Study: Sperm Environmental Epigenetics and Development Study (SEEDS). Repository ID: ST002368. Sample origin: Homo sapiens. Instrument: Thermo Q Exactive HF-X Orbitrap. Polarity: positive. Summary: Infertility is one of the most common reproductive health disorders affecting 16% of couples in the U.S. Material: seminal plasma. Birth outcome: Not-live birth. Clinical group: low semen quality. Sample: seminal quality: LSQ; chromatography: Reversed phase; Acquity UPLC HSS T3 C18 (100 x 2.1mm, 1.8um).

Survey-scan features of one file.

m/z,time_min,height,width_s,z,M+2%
216.063,0.65,3.7e6,4,-,-
268.103,0.65,2.7e6,4,-,-
387.153,0.65,2.5e6,4,-,-
238.092,0.65,2.4e6,4,-,-
87.080,0.65,1.9e6,4,-,-
148.072,0.65,1.9e6,4,-,-
250.092,0.65,1.6e6,7,-,-
120.063,0.65,1.6e6,10,-,-
142.048,0.65,1.4e6,6,-,-
147.065,0.67,1.6e7,4,-,-
111.044,0.67,1.4e7,3,-,-
119.090,0.67,8.9e6,4,-,-
124.039,0.67,7.2e6,5,-,-
83.049,0.67,6.7e6,3,-,-
260.053,0.67,5.3e6,3,-,-
146.081,0.67,5.1e6,13,-,-
335.074,0.67,3.2e6,4,-,-
291.119,0.67,2.7e6,4,-,-
234.097,0.67,2.5e6,3,-,-
255.065,0.67,2.4e6,4,-,-
172.061,0.67,1.8e6,4,-,-
173.021,0.67,1.2e6,4,-,-
71.049,0.67,7.2e5,6,-,-
309.129,0.68,1.2e7,5,1,-
260.112,0.68,1.0e7,4,-,-
109.029,0.68,9.8e6,4,-,-
123.065,0.68,9.8e6,3,-,-
105.055,0.68,9.6e6,3,-,-
128.042,0.68,7.2e6,4,-,-
163.060,0.68,7.2e6,4,-,-
257.074,0.68,6.3e6,4,-,-
115.039,0.68,6.1e6,4,-,-
319.125,0.68,5.8e6,3,-,-
187.071,0.68,5.4e6,5,-,-
252.108,0.68,5.3e6,4,-,-
81.034,0.68,5.1e6,6,-,-
155.011,0.68,4.3e6,3,-,-
292.114,0.68,4.2e6,4,-,-
86.032,0.68,4.0e6,4,-,-
117.055,0.68,3.7e6,5,-,-
365.105,0.68,3.0e6,5,-,-
159.065,0.68,3.0e6,4,-,-
217.082,0.68,2.8e6,4,-,-
227.064,0.68,2.7e6,5,-,-
180.087,0.68,2.1e6,6,-,-
101.023,0.68,2.0e6,4,-,-
73.028,0.68,1.9e6,5,-,-
383.116,0.68,1.8e6,5,-,-
243.026,0.68,1.6e6,4,-,-
143.033,0.68,1.4e6,12,-,-
113.060,0.68,8.8e5,11,-,-
269.234,0.68,8.1e5,4,-,-
122.070,0.68,7.4e5,8,-,-
310.113,0.70,1.1e7,5,1,-
217.607,0.70,1.1e7,5,-,-
136.048,0.70,6.9e6,3,-,-
119.034,0.70,5.1e6,4,-,-
104.071,0.70,3.5e6,7,-,-
83.060,0.70,2.7e6,7,-,-
115.050,0.70,1.7e6,4,-,-
264.108,0.70,1.1e6,4,-,-
127.050,0.70,9.3e5,14,-,-
82.065,0.70,7.8e5,26,-,-
141.066,0.72,1.4e7,3,-,-
203.103,0.72,1.2e7,4,2,-
94.065,0.72,1.1e7,4,-,-
116.069,0.72,1.0e7,4,-,-
390.162,0.72,9.8e6,3,-,-
157.061,0.72,9.7e6,4,-,-
110.071,0.72,7.9e6,7,-,-
134.081,0.72,7.6e6,4,-,-
405.198,0.72,5.7e6,5,-,-
162.076,0.72,5.1e6,5,-,-
366.140,0.72,5.1e6,12,-,-
512.198,0.72,3.0e6,8,-,-
75.044,0.72,2.9e6,5,-,-
173.042,0.72,2.6e6,7,-,-
332.095,0.72,1.8e6,4,-,-
142.050,0.72,1.7e6,7,-,-
111.055,0.72,1.7e6,28,-,-
284.044,0.72,1.4e6,8,-,-
196.060,0.72,7.8e5,15,-,-
152.070,0.72,5.4e5,10,-,-
96.044,0.73,1.6e7,5,-,-
168.066,0.73,1.5e7,4,-,-
414.162,0.73,9.6e6,5,-,-
139.058,0.73,8.6e6,5,-,-
465.169,0.73,8.6e6,3,-,-
298.101,0.73,8.5e6,3,-,-
282.118,0.73,8.2e6,4,-,-
302.098,0.73,7.5e6,3,-,-
235.119,0.73,6.6e6,4,-,-
98.060,0.73,6.4e6,4,-,-
231.134,0.73,5.1e6,3,-,-
116.107,0.73,4.6e6,3,-,-
123.055,0.73,4.5e6,5,-,-
341.155,0.73,4.2e6,4,-,-
90.091,0.73,3.5e6,18,-,-
245.077,0.73,3.0e6,3,-,-
277.116,0.73,2.5e6,4,-,-
108.044,0.73,1.9e6,6,-,-
314.098,0.73,1.5e6,7,-,-
369.150,0.73,1.3e6,6,-,-
143.034,0.73,1.3e6,6,-,-
302.054,0.73,1.2e6,7,-,-
80.050,0.73,9.3e5,14,-,-
144.126,0.75,1.1e7,3,-,-
114.055,0.75,4.2e6,23,-,-
213.087,0.75,3.2e6,4,-,-
224.113,0.75,3.2e6,3,-,-
171.149,0.75,2.4e6,4,-,-
381.163,0.75,2.0e6,4,-,-
156.066,0.75,1.8e6,5,-,-
271.090,0.75,1.0e6,8,-,-
231.099,0.76,1.4e7,4,-,-
144.102,0.76,1.2e7,5,-,-
238.038,0.76,8.2e6,3,-,-
100.076,0.76,5.8e6,4,-,-
279.107,0.76,5.6e6,5,-,-
384.150,0.76,5.5e6,4,-,-
277.112,0.76,3.7e6,5,-,-
335.095,0.76,3.6e6,4,-,-
277.094,0.76,3.1e6,5,-,-
278.100,0.76,2.9e6,5,-,-
530.209,0.76,2.6e6,5,-,-
193.642,0.76,2.3e6,4,-,-
552.191,0.76,1.9e6,6,-,-
406.132,0.76,1.3e6,6,-,-
148.976,0.76,1.0e6,4,-,-
130.964,0.76,6.0e5,9,-,-
113.107,0.76,5.4e5,10,-,-
145.134,0.76,5.1e5,17,-,-
176.092,0.78,1.7e7,7,1,-
146.118,0.78,1.7e7,4,-,-
217.106,0.78,1.5e7,4,-,-
293.619,0.78,7.9e6,3,-,-
101.060,0.78,7.8e6,3,-,-
314.638,0.78,6.2e6,4,-,-
248.113,0.78,5.5e6,3,-,-
175.108,0.78,5.2e6,3,-,-
364.135,0.78,4.5e6,8,-,-
350.630,0.78,4.5e6,3,-,-
110.060,0.78,3.4e6,5,-,-
534.253,0.78,3.2e6,3,-,-
346.009,0.78,3.2e6,6,-,-
176.103,0.78,2.5e6,3,-,-
272.172,0.78,2.2e6,3,-,-
249.163,0.78,2.1e6,4,-,-
131.070,0.78,1.8e6,3,-,-
129.102,0.78,1.7e6,9,-,-
246.109,0.78,1.6e6,6,-,-
148.097,0.78,1.4e6,3,-,-
100.112,0.78,1.4e6,3,-,-
216.123,0.78,1.3e6,3,-,-
123.092,0.78,9.2e5,9,-,-
264.072,0.78,6.9e5,4,-,-
172.121,0.78,6.4e5,9,-,-
111.092,0.78,5.6e5,7,-,-
134.118,0.80,1.1e7,10,-,-
100.039,0.80,1.4e6,14,-,-
265.001,0.80,1.2e6,8,-,-
120.966,0.80,8.1e5,23,-,-
160.061,0.82,6.6e6,6,-,-
169.061,0.82,4.0e6,13,-,-
85.089,0.82,3.8e6,11,-,-
234.061,0.82,2.3e6,8,-,-
657.236,0.82,2.2e6,5,-,-
142.050,0.82,1.9e6,5,-,-
232.082,0.82,1.8e6,6,-,-
305.098,0.82,1.2e6,7,-,-
371.020,0.82,1.1e6,6,-,-
71.073,0.82,1.0e6,16,-,-
248.077,0.82,7.8e5,10,-,-
129.018,0.83,1.8e7,6,-,-
192.033,0.83,1.5e7,3,-,-
115.039,0.83,1.3e7,5,-,-
102.115,0.83,1.1e7,11,-,-
147.029,0.83,5.9e6,5,-,-
292.959,0.83,5.0e6,6,-,-
93.602,0.83,3.8e6,12,-,-
143.034,0.83,3.8e6,6,-,-
146.027,0.83,3.3e6,3,-,-
218.114,0.83,2.4e6,15,-,-
333.962,0.83,2.2e6,5,-,-
99.044,0.83,1.8e6,14,-,-
198.029,0.83,1.8e6,4,-,-
306.082,0.83,1.5e6,5,-,-
147.818,0.83,1.5e6,12,3,-
349.111,0.83,1.5e6,14,-,-
236.998,0.83,1.3e6,6,-,-
264.964,0.83,9.2e5,4,-,-
228.098,0.83,8.5e5,4,-,-
230.982,0.83,5.4e5,6,-,-
94.104,0.83,5.0e5,6,-,-
107.049,0.83,4.7e5,8,-,-
278.980,0.83,4.3e5,4,-,-
187.058,0.85,1.2e7,7,-,-
260.076,0.85,4.7e6,3,-,-
103.039,0.85,3.2e6,25,-,-
478.726,0.85,3.0e6,7,-,-
334.124,0.85,2.8e6,4,-,-
200.092,0.85,2.6e6,4,-,-
272.130,0.85,2.6e6,4,-,-
212.109,0.85,2.6e6,3,-,-
214.071,0.85,2.4e6,3,-,-
249.098,0.85,2.1e6,4,-,-
185.042,0.85,1.5e6,9,-,-
169.008,0.85,1.4e6,4,-,-
126.022,0.85,1.3e6,6,-,-
124.039,0.85,1.0e6,16,-,-
206.026,0.85,9.4e5,6,-,-
130.981,0.85,8.6e5,20,-,-
219.967,0.85,8.1e5,4,-,-
288.119,0.85,7.7e5,5,-,-
119.019,0.85,4.9e5,9,-,-
194.048,0.87,1.9e7,4,-,-
675.246,0.87,1.2e7,5,1,-
161.137,0.87,1.2e7,4,-,-
319.486,0.87,1.1e7,3,3,-
146.045,0.87,1.0e7,4,-,-
274.092,0.87,1.0e7,8,1,-
394.859,0.87,9.2e6,4,3,-
362.504,0.87,7.2e6,4,3,-
697.228,0.87,5.4e6,8,1,-
128.034,0.87,5.2e6,3,-,-
292.103,0.87,5.2e6,7,-,-
405.162,0.87,4.6e6,4,-,-
357.100,0.87,4.0e6,6,2,-
241.202,0.87,3.8e6,6,-,-
160.002,0.87,3.6e6,5,-,-
216.626,0.87,3.5e6,4,-,-
365.086,0.87,3.1e6,4,2,-
338.126,0.87,3.0e6,5,-,-
183.142,0.87,2.3e6,10,-,-
105.001,0.87,2.0e6,6,-,-
174.136,0.87,1.9e6,11,-,-
132.987,0.87,1.9e6,7,-,-
188.948,0.87,1.5e6,4,-,-
102.617,0.87,1.4e6,11,-,-
298.082,0.87,1.4e6,75,-,-
169.134,0.87,1.3e6,6,-,-
338.084,0.87,1.2e6,11,-,-
178.964,0.87,1.1e6,8,-,-
113.071,0.87,8.9e5,8,-,-
121.029,0.87,8.5e5,12,-,-
291.069,0.87,7.2e5,8,-,-
105.003,0.87,6.9e5,16,-,-
174.969,0.87,5.7e5,6,-,-
182.081,0.87,5.0e5,6,-,-
130.159,0.87,3.8e5,6,-,-
314.638,0.89,7.8e6,3,-,-
344.913,0.89,6.5e6,3,-,-
95.060,0.89,5.9e6,6,-,-
199.021,0.89,5.7e6,4,-,-
81.045,0.89,5.5e6,6,-,-
345.164,0.89,4.8e6,6,-,-
148.976,0.89,1.1e6,14,-,-
191.013,0.89,6.2e5,4,-,-
553.278,0.90,1.3e7,5,2,-
174.087,0.90,6.3e6,5,-,-
164.071,0.90,2.7e6,5,-,-
396.181,0.90,7.4e5,7,-,-
600.274,0.92,1.4e7,4,-,-
300.891,0.92,1.3e7,4,-,-
266.075,0.92,3.7e6,4,-,-
195.074,0.92,1.5e6,5,-,-
331.659,0.92,1.3e6,5,-,-
138.091,0.94,1.3e7,4,-,-
172.133,0.94,5.6e6,5,-,-
235.165,0.94,5.3e6,5,-,-
95.016,0.94,2.8e6,5,-,-
218.011,0.94,1.7e6,5,-,-
240.134,0.94,1.5e6,12,-,-
280.127,0.94,1.4e6,11,-,-
85.028,0.96,1.7e7,4,-,-
407.652,0.96,1.2e7,6,2,-
283.128,0.96,6.0e6,4,-,-
217.130,0.96,4.5e6,7,-,-
481.202,0.96,4.4e6,5,-,-
396.174,0.96,4.3e6,8,3,-
233.113,0.96,1.0e6,5,-,-
225.207,0.96,8.0e5,9,-,-
125.071,0.98,1.5e7,6,-,-
231.111,0.98,5.5e6,5,-,-
178.086,0.98,3.9e6,5,-,-
189.160,0.98,3.6e6,6,-,-
102.091,0.98,1.6e6,36,-,-
143.082,0.98,1.5e6,5,-,-
70.065,0.98,1.3e6,6,-,-
202.071,0.98,1.2e6,5,-,-
130.965,0.98,7.5e5,14,-,-
300.061,0.98,5.2e5,14,-,-
176.128,0.98,4.7e5,6,-,-
132.958,1.00,1.2e7,6,-,-
150.969,1.00,1.2e7,6,-,-
189.124,1.00,1.2e7,5,-,-
102.970,1.00,1.1e7,18,-,-
144.102,1.00,1.1e7,6,-,-
163.977,1.00,9.9e6,6,-,-
84.960,1.00,7.2e6,6,-,-
120.981,1.00,6.8e6,19,-,-
297.082,1.00,6.7e6,157,-,-
136.953,1.00,6.5e6,19,-,-
149.961,1.00,5.7e6,6,-,-
116.986,1.00,5.1e6,6,-,-
118.943,1.00,4.5e6,19,-,-
164.985,1.00,4.4e6,6,-,-
159.013,1.00,3.9e6,6,-,-
134.997,1.00,3.4e6,6,-,-
173.029,1.00,2.3e6,6,-,-
144.998,1.00,2.2e6,18,-,-
181.987,1.00,2.1e6,4,-,-
191.972,1.00,2.1e6,6,-,-
423.205,1.00,2.0e6,6,-,-
167.972,1.00,1.9e6,6,-,-
118.050,1.00,1.6e6,6,-,-
172.993,1.00,1.6e6,6,-,-
115.039,1.00,1.5e6,6,-,-
122.974,1.00,1.5e6,12,-,-
177.956,1.00,1.3e6,18,-,-
187.008,1.00,1.3e6,5,-,-
100.112,1.00,1.1e6,5,-,-
123.946,1.00,9.5e5,19,-,-
146.053,1.00,8.0e5,11,-,-
135.946,1.00,7.8e5,13,-,-
105.935,1.00,4.9e5,14,-,-
131.951,1.00,4.6e5,6,-,-
123.081,1.00,4.5e5,26,-,-
129.066,1.00,4.4e5,8,-,-
107.049,1.00,4.2e5,10,-,-
93.045,1.02,9.5e6,5,-,-
147.029,1.02,8.3e6,5,-,-
166.086,1.02,4.9e6,5,-,-
244.118,1.02,3.6e6,6,-,-
115.050,1.02,3.4e6,5,-,-
90.948,1.02,3.4e6,11,-,-
104.964,1.02,3.3e6,10,-,-
95.060,1.02,3.3e6,6,-,-
281.142,1.02,2.8e6,6,-,-
104.071,1.02,2.7e6,6,1,-
420.198,1.02,2.6e6,5,-,-
169.011,1.02,2.0e6,6,-,-
408.144,1.02,1.9e6,6,-,-
284.124,1.02,1.9e6,6,-,-
155.045,1.02,1.4e6,7,-,-
97.040,1.02,1.1e6,59,-,-
302.121,1.02,1.0e6,6,-,-
107.951,1.02,7.5e5,15,-,-
198.113,1.02,5.8e5,12,-,-
98.097,1.02,5.6e5,8,-,-
378.151,1.05,1.7e7,5,1,-
128.071,1.05,1.5e7,27,1,-
134.118,1.05,1.3e7,7,1,-
158.118,1.05,9.8e6,3,-,-
228.087,1.05,3.9e6,5,-,-
199.021,1.05,3.6e6,6,-,-
128.107,1.05,3.0e6,6,-,-
189.087,1.05,2.7e6,5,-,-
211.069,1.05,2.4e6,5,-,-
108.081,1.05,2.0e6,8,-,-
176.985,1.05,1.4e6,14,-,-
108.958,1.05,1.3e6,10,-,-
133.050,1.05,7.1e5,18,-,-
400.133,1.05,6.8e5,5,-,-
98.984,1.06,1.8e7,7,-,-
124.076,1.06,1.0e7,3,-,-
265.023,1.06,5.2e6,5,-,-
168.066,1.06,4.9e6,5,-,-
373.172,1.06,3.9e6,5,-,-
390.137,1.06,2.6e6,5,-,-
150.053,1.06,2.6e6,5,-,-
126.055,1.06,2.4e6,19,-,-
176.056,1.06,1.9e6,5,-,-
207.967,1.06,1.9e6,5,-,-
280.995,1.06,1.6e6,6,-,-
167.030,1.06,1.2e6,6,-,-
83.022,1.06,9.4e5,6,-,-
125.961,1.06,9.4e5,10,-,-
118.979,1.06,8.8e5,10,-,-
232.974,1.06,8.3e5,6,-,-
203.972,1.06,8.0e5,7,-,-
139.977,1.06,6.7e5,12,-,-
153.992,1.06,5.2e5,7,-,-
121.966,1.06,4.1e5,6,-,-
234.990,1.08,1.1e7,5,-,-
91.039,1.08,9.8e6,34,-,-
145.134,1.08,9.4e6,5,-,-
217.082,1.08,8.8e6,5,-,-
119.018,1.08,4.0e6,5,-,-
132.026,1.08,2.7e6,5,-,-
74.096,1.08,2.6e6,10,-,-
205.988,1.08,2.2e6,5,-,-
185.067,1.08,1.8e6,7,-,-
167.057,1.08,1.8e6,7,-,-
395.168,1.08,1.5e6,5,-,-
244.129,1.08,1.2e6,9,-,-
126.026,1.08,1.1e6,7,-,-
146.997,1.08,9.9e5,10,-,-
232.995,1.08,5.8e5,5,-,-
152.054,1.10,1.7e7,4,-,-
